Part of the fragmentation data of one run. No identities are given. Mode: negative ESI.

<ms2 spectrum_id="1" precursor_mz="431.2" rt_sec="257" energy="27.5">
<x>415.0 414.0 413.1 412.2 398.2 391.2 388.5 387.2 386.1 371.6 325.3 305.1 304.2 289.1 288.2 170.0 161.0 160.0</x>
<rel_int>7 8 18 36 8 28 11 21 8 5 13 8 60 4 8 6 24 100</rel_int>
</ms2>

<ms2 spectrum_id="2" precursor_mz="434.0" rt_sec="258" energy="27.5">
<x>416.2 415.1 390.2 388.9 378.8</x>
<rel_int>4 2 100 4 2</rel_int>
</ms2>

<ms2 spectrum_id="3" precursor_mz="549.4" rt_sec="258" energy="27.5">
<x>532.3 531.4 488.5 487.4 464.4 463.4 415.4 305.2 233.2</x>
<rel_int>16 56 21 76 27 100 3 2 3</rel_int>
</ms2>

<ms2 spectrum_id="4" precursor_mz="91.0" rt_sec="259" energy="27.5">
<x>90.9 89.0 71.0 58.9</x>
<rel_int>100 3 7 5</rel_int>
</ms2>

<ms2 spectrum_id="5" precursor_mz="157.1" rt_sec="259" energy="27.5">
<x>157.1 139.0 126.9 113.1</x>
<rel_int>100 3 1 6</rel_int>
</ms2>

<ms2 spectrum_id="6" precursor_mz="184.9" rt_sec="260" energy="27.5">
<x>184.9 170.3 167.1 166.1 157.1 152.9 141.0 139.3 137.2 134.3 126.9 123.0 115.1 97.1 90.0 88.9 72.9 68.9</x>
<rel_int>67 4 100 10 11 13 94 16 4 3 6 27 8 15 4 59 5 6</rel_int>
</ms2>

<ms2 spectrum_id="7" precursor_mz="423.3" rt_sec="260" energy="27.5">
<x>419.9 407.0 406.2 405.2 404.3 401.4 392.0 391.2 390.2 381.4 379.3 378.4 361.0 335.4 304.3 192.0 167.2 154.0</x>
<rel_int>12 22 12 100 30 14 26 16 18 12 20 34 21 11 11 12 18 92</rel_int>
</ms2>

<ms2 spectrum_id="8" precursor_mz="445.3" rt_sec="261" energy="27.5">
<x>429.1 428.2 427.3 426.5 425.5 423.3 416.4 401.4 400.2 399.6 364.2 363.1 326.4 325.3 319.3 317.2 315.2 154.2</x>
<rel_int>12 27 84 33 12 9 19 27 22 19 11 31 18 100 10 12 11 12</rel_int>
</ms2>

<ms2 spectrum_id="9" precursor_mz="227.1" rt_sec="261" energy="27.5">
<x>227.1 210.2 209.1 208.0 199.1 195.1 186.1 185.2 184.2 183.2 182.1 181.1 168.1 167.2 155.0 139.0 114.7 85.0</x>
<rel_int>45 5 16 10 8 5 8 6 51 100 7 35 6 76 9 7 5 4</rel_int>
</ms2>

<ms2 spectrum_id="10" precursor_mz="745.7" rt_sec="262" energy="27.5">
<x>735.9 735.1 734.5 709.9 709.2 703.7 701.1 697.6 491.3</x>
<rel_int>18 100 3 9 3 5 2 3 2</rel_int>
</ms2>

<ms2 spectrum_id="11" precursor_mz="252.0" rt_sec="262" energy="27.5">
<x>235.1 234.1 233.2 207.0 190.1 178.1 127.0 125.9 98.0</x>
<rel_int>3 3 6 9 2 3 5 100 6</rel_int>
</ms2>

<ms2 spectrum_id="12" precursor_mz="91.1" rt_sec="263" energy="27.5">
<x>90.9 88.9 71.0 58.9</x>
<rel_int>100 6 8 5</rel_int>
</ms2>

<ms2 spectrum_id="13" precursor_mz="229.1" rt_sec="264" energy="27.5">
<x>211.1 188.9 184.8 155.1 110.9</x>
<rel_int>4 22 22 6 100</rel_int>
</ms2>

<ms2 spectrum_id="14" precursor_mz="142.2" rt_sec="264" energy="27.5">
<x>142.1 127.0 126.0 123.0 112.9 98.9 97.9 97.0 86.9 86.0 82.0 72.1 71.0 58.0</x>
<rel_int>100 2 1 2 1 2 1 2 1 1 1 1 1 1</rel_int>
</ms2>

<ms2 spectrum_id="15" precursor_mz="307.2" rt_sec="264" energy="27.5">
<x>289.3 280.1 279.0 263.0 262.2 261.2 260.4 259.2 257.1 245.2 233.3</x>
<rel_int>6 2 9 9 18 85 23 100 3 3 4</rel_int>
</ms2>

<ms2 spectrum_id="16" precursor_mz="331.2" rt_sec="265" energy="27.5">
<x>314.2 313.2 295.2 288.1 287.1 270.2 269.2 256.2 253.1 244.3 243.2 189.2 163.1 161.9</x>
<rel_int>8 39 2 17 100 12 60 2 5 6 32 6 5 72</rel_int>
</ms2>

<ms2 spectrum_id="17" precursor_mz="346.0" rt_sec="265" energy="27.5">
<x>267.0 266.1</x>
<rel_int>20 100</rel_int>
</ms2>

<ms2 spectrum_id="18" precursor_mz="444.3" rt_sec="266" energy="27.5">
<x>427.3 426.2 425.2 422.0 411.4 401.4 400.2 399.3 349.4 316.3 315.2 314.2 271.2 253.2 194.1 147.1 145.9 128.0</x>
<rel_int>37 100 5 4 4 18 51 15 5 19 59 11 34 5 5 7 83 48</rel_int>
</ms2>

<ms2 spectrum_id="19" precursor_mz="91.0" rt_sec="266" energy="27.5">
<x>90.9 88.9 70.8 58.9</x>
<rel_int>100 2 6 4</rel_int>
</ms2>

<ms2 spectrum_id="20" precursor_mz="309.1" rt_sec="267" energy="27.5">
<x>292.2 291.2 265.2 248.2 247.2</x>
<rel_int>7 59 5 14 100</rel_int>
</ms2>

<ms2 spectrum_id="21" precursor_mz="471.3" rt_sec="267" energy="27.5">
<x>454.1 453.2 452.4 441.2 438.5 437.2 428.5 427.1 426.0 396.4 342.3 341.5 333.3 332.4 299.4 293.1 176.0 154.0</x>
<rel_int>80 100 26 22 12 20 14 53 37 19 20 26 11 9 9 10 14 15</rel_int>
</ms2>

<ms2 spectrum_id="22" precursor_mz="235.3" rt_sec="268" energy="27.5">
<x>225.8 221.0 220.2 218.2 217.0 212.7 207.0 205.9 203.1 193.2 192.2 191.2 190.5 181.7 178.1 171.5 121.2 79.0</x>
<rel_int>9 11 85 14 17 8 9 7 6 4 27 55 24 6 14 8 5 100</rel_int>
</ms2>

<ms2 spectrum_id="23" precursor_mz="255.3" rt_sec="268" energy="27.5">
<x>255.2 239.8 238.0 237.0 236.0 228.3 225.1 224.4 213.3 212.2 211.1 210.4 209.1 192.0 184.0 121.0 112.1</x>
<rel_int>15 4 3 15 3 3 2 4 5 43 100 14 6 3 5 2 3</rel_int>
</ms2>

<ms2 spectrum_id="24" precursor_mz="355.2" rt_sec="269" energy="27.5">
<x>311.1 237.2 193.2 163.0 162.0</x>
<rel_int>100 2 6 3 33</rel_int>
</ms2>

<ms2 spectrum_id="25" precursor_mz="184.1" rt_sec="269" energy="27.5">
<x>167.1 166.2 165.1 153.1 142.0 141.1 140.0 139.0 123.9 123.1 122.1 121.1 109.0 101.2 92.9 89.0 68.9 57.0</x>
<rel_int>15 17 42 9 5 19 23 100 6 12 5 9 20 6 7 56 16 5</rel_int>
</ms2>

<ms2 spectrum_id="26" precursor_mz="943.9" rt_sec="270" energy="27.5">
<x>925.0 922.2 912.5 911.4 907.7 897.9 871.4 870.7 851.6 849.2 838.7 811.6 761.2 739.6 621.4 620.3 619.7 618.4</x>
<rel_int>11 14 12 8 18 9 13 50 12 23 14 8 32 10 26 100 18 31</rel_int>
</ms2>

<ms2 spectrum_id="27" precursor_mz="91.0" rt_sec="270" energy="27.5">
<x>91.0 89.0 71.0 59.0</x>
<rel_int>100 6 8 4</rel_int>
</ms2>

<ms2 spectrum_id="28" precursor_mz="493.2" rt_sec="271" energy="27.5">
<x>493.1 476.3 475.2 458.3 457.4 449.3 448.4 374.4 373.3 287.3</x>
<rel_int>5 34 100 3 10 5 2 14 50 2</rel_int>
</ms2>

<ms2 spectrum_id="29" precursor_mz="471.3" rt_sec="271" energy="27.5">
<x>469.6 454.4 453.4 451.9 443.4 441.2 440.2 428.1 427.1 426.3 411.8 410.5 391.3 386.4 385.5 341.0 295.3 180.0</x>
<rel_int>5 20 100 10 9 3 4 5 13 13 4 4 4 7 5 3 3 6</rel_int>
</ms2>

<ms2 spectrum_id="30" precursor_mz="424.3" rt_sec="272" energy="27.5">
<x>407.2 406.2 405.6 381.2 380.3 379.3 363.3 362.2 356.1 355.2 334.3 296.1 295.3 262.9 154.1 128.0</x>
<rel_int>29 100 11 9 39 74 3 3 4 11 2 8 77 3 4 24</rel_int>
</ms2>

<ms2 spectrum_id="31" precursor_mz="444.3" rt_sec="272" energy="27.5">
<x>427.2 426.3 425.3 402.2 401.4 400.3 399.2 383.3 382.3 315.3 314.2 272.3 271.3 225.0 194.2 180.9 146.0 128.0</x>
<rel_int>20 100 7 4 24 65 7 6 8 26 28 4 19 12 4 7 45 26</rel_int>
</ms2>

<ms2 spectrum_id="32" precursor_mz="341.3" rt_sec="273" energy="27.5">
<x>323.0 298.2 297.1 267.1 241.1 223.1</x>
<rel_int>7 18 16 3 4 100</rel_int>
</ms2>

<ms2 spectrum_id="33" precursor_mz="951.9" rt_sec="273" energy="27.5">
<x>930.1 929.4 919.4</x>
<rel_int>100 5 3</rel_int>
</ms2>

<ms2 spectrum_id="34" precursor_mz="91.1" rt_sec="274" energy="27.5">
<x>91.1 88.9 70.9 59.0</x>
<rel_int>100 5 7 6</rel_int>
</ms2>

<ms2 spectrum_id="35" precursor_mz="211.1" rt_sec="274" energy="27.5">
<x>167.1 154.0</x>
<rel_int>46 100</rel_int>
</ms2>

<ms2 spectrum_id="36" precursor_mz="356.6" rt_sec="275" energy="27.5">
<x>355.0 339.2 338.2 337.3 313.2 312.4 311.7 295.0 293.4 285.9 275.2 269.2 249.2 238.0 215.1 204.2 194.1 135.8</x>
<rel_int>4 26 9 47 30 100 53 30 6 5 11 5 7 6 4 4 4 4</rel_int>
</ms2>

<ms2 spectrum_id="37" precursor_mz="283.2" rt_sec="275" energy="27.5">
<x>266.3 265.2 264.2 261.3 253.0 240.0 239.2 238.1 228.8 222.1 221.2 220.1 208.0 183.1 154.0 153.2 130.8 129.0</x>
<rel_int>11 64 14 9 9 35 100 12 8 10 14 17 20 11 10 33 8 33</rel_int>
</ms2>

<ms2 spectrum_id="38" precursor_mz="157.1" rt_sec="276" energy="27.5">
<x>157.1 139.0 113.0</x>
<rel_int>100 1 1</rel_int>
</ms2>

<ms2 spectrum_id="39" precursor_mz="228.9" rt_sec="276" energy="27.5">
<x>228.5 227.2 220.4 211.0 206.6 197.0 188.9 184.7 183.2 141.0 115.2</x>
<rel_int>3 2 2 41 3 4 100 86 29 6 3</rel_int>
</ms2>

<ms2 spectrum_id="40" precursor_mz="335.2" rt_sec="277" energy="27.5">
<x>317.3 316.7 306.1 296.0 294.9 291.1 290.4 289.1 275.2 273.2 272.4 257.2 233.2 217.2 187.2 153.1 100.9</x>
<rel_int>27 16 2 4 100 5 6 3 36 15 5 11 3 2 17 5 4</rel_int>
</ms2>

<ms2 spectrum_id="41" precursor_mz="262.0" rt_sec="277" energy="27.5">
<x>231.1 205.1 182.0 180.9 137.0 80.0</x>
<rel_int>2 9 9 100 4 18</rel_int>
</ms2>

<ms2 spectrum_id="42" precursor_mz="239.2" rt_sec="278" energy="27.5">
<x>223.0 222.2 221.1 195.1 177.2 155.1 137.0 128.9 113.1 83.0</x>
<rel_int>2 5 100 12 3 3 2 67 3 3</rel_int>
</ms2>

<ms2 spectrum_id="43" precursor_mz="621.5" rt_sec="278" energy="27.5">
<x>604.5 603.4 577.5 560.5 559.4 536.6 535.5 233.3</x>
<rel_int>14 45 3 20 69 26 100 3</rel_int>
</ms2>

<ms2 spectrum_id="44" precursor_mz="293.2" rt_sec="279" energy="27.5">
<x>236.0 221.1</x>
<rel_int>100 27</rel_int>
</ms2>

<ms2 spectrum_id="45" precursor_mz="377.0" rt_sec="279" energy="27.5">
<x>358.8 315.0 293.3</x>
<rel_int>10 100 4</rel_int>
</ms2>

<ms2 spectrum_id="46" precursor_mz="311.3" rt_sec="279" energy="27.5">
<x>294.3 293.2 250.2 249.2</x>
<rel_int>8 43 15 100</rel_int>
</ms2>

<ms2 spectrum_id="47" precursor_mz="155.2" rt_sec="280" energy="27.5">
<x>155.2 146.1 141.0 139.8 138.9 137.1 135.9 128.0 127.1 124.9 123.1 114.0 113.0 112.0 111.0 85.0 71.1 57.9</x>
<rel_int>100 3 1 1 1 3 1 1 5 1 1 1 1 1 4 1 1 1</rel_int>
</ms2>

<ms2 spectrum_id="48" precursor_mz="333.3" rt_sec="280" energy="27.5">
<x>315.3 314.4 288.2 287.3 286.3 285.2 283.2 259.3 217.0 205.1 203.2</x>
<rel_int>5 2 19 100 11 54 5 3 3 10 3</rel_int>
</ms2>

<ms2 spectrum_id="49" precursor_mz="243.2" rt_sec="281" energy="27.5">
<x>169.0 125.0</x>
<rel_int>16 100</rel_int>
</ms2>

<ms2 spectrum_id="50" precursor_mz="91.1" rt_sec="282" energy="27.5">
<x>90.9 88.9 71.0 58.9</x>
<rel_int>100 2 7 6</rel_int>
</ms2>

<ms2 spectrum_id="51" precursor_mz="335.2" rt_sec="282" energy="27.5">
<x>318.2 317.2 299.2 294.9 292.2 291.3 274.2 273.1 271.3</x>
<rel_int>15 73 4 15 5 21 19 100 3</rel_int>
</ms2>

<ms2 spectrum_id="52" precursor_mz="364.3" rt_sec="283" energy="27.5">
<x>321.2 320.2 319.2 290.1 264.2 247.2 246.2</x>
<rel_int>11 100 5 12 2 11 96</rel_int>
</ms2>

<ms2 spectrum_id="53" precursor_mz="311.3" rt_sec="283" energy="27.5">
<x>294.3 293.3 292.2 268.1 267.0 250.2 249.2 194.1 171.1</x>
<rel_int>11 51 3 5 5 15 100 2 2</rel_int>
</ms2>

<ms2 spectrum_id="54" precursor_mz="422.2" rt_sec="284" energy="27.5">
<x>407.1 406.2 405.2 394.1 389.7 378.2 377.1 317.1 316.1 314.1 279.3 257.1 256.1 232.1 229.1 203.0 150.9 124.0</x>
<rel_int>3 4 6 3 3 5 4 18 100 4 4 12 49 28 4 23 5 40</rel_int>
</ms2>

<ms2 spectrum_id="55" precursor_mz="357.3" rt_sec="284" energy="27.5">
<x>340.2 339.2 315.2 314.2 313.1 312.4 311.8 297.3 296.4 294.9 294.2</x>
<rel_int>4 17 10 100 19 3 3 9 3 7 2</rel_int>
</ms2>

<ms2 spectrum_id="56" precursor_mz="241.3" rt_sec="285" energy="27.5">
<x>241.3 225.0 224.2 223.1 222.0 209.2 205.1 198.0 197.0 195.8 194.9 181.3 142.2 141.1 123.0 99.1</x>
<rel_int>3 2 13 100 2 4 2 2 11 2 4 2 3 48 2 2</rel_int>
</ms2>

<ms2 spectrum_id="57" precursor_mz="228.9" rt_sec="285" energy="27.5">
<x>213.0 211.0 210.1 199.9 188.9 184.9 184.2 183.3 169.0 167.0 140.8</x>
<rel_int>3 13 5 2 100 63 7 5 3 4 2</rel_int>
</ms2>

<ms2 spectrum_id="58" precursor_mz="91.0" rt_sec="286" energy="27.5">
<x>91.0 88.9 71.0 59.0</x>
<rel_int>100 2 6 5</rel_int>
</ms2>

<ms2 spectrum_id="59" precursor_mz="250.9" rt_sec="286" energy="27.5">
<x>251.3 235.1 233.0 220.2 219.2 218.1 206.7 206.0 205.2 204.2 191.2 189.0 183.1 181.0 180.1 179.2 178.1</x>
<rel_int>5 9 9 5 4 5 100 14 3 2 2 30 3 2 2 6 3</rel_int>
</ms2>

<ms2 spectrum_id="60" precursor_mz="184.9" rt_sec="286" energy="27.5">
<x>185.2 170.0 166.8 157.0 153.0 141.9 141.0 138.9 135.0 127.2 124.9 123.1 115.1 110.8 97.1 90.0 89.0 68.8</x>
<rel_int>54 4 79 9 5 6 100 10 3 12 8 18 10 5 15 6 55 12</rel_int>
</ms2>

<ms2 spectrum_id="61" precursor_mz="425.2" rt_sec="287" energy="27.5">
<x>382.1 381.2</x>
<rel_int>23 100</rel_int>
</ms2>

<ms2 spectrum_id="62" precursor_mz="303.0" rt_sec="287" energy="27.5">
<x>259.2 231.2 228.2 211.1</x>
<rel_int>13 100 2 3</rel_int>
</ms2>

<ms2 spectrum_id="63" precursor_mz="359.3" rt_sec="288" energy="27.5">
<x>342.3 341.2 323.4 316.2 315.1 298.2 297.2 281.2 279.2 271.2 217.2 203.1</x>
<rel_int>8 40 4 16 71 25 100 8 2 11 3 6</rel_int>
</ms2>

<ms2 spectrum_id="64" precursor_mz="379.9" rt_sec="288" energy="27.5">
<x>347.9</x>
<rel_int>100</rel_int>
</ms2>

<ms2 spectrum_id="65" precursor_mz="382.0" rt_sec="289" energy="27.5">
<x>350.1 349.3 348.1 337.2</x>
<rel_int>100 45 3 2</rel_int>
</ms2>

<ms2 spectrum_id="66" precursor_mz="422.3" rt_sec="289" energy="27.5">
<x>407.1 317.2 316.0 257.2 256.1 232.0 231.1 203.0 151.0 124.0</x>
<rel_int>2 15 100 3 22 13 2 6 3 21</rel_int>
</ms2>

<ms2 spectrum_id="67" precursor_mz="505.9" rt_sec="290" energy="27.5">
<x>490.5 489.2 488.3 487.3 486.4 469.4 462.1 461.4 444.3 443.6 400.8 399.3 391.5 385.5 344.5 343.3 326.5 325.2</x>
<rel_int>6 9 31 81 10 6 21 10 77 34 100 17 7 5 17 40 7 26</rel_int>
</ms2>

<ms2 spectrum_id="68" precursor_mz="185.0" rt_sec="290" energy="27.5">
<x>185.1 166.9 155.0 153.0 152.1 141.0 140.0 127.0 123.0 121.1 114.9 113.0 112.0 99.3 97.1 89.0 73.2 68.9</x>
<rel_int>49 100 6 24 3 30 3 7 4 4 18 7 4 2 5 62 4 11</rel_int>
</ms2>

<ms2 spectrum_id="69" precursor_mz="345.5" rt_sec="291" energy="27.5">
<x>327.4 326.5 325.4 324.4 313.2 283.5 282.5 281.4 280.4 271.3</x>
<rel_int>4 20 30 15 3 7 52 100 48 4</rel_int>
</ms2>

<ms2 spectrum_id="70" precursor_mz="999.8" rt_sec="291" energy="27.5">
<x>985.4 982.5 980.5</x>
<rel_int>100 4 25</rel_int>
</ms2>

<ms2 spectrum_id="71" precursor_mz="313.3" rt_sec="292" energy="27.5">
<x>296.3 295.2 252.3 251.2</x>
<rel_int>6 34 10 100</rel_int>
</ms2>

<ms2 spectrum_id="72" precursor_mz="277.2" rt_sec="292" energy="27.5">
<x>234.2 233.1 221.2 206.2 205.1</x>
<rel_int>9 100 8 3 45</rel_int>
</ms2>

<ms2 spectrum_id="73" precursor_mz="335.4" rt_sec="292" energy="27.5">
<x>318.2 317.2 316.4 315.2 307.1 294.9 291.3 290.2 289.2 288.2 287.2 285.2 273.2 267.4 221.1 193.2</x>
<rel_int>4 21 7 20 3 30 4 11 55 23 100 7 2 3 6 5</rel_int>
</ms2>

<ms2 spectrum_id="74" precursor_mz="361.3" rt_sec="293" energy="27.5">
<x>344.2 343.2 325.2 318.4 317.3 300.3 299.2</x>
<rel_int>9 47 3 4 24 21 100</rel_int>
</ms2>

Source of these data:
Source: Rattus norvegicus
Instrument: Thermo Q Exactive Orbitrap
Material: brain tissue
Method: negative mode, reversed phase C18-PFP
Run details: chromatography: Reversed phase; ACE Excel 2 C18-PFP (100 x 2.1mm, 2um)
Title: Cocaine administration and withdrawal
Accession: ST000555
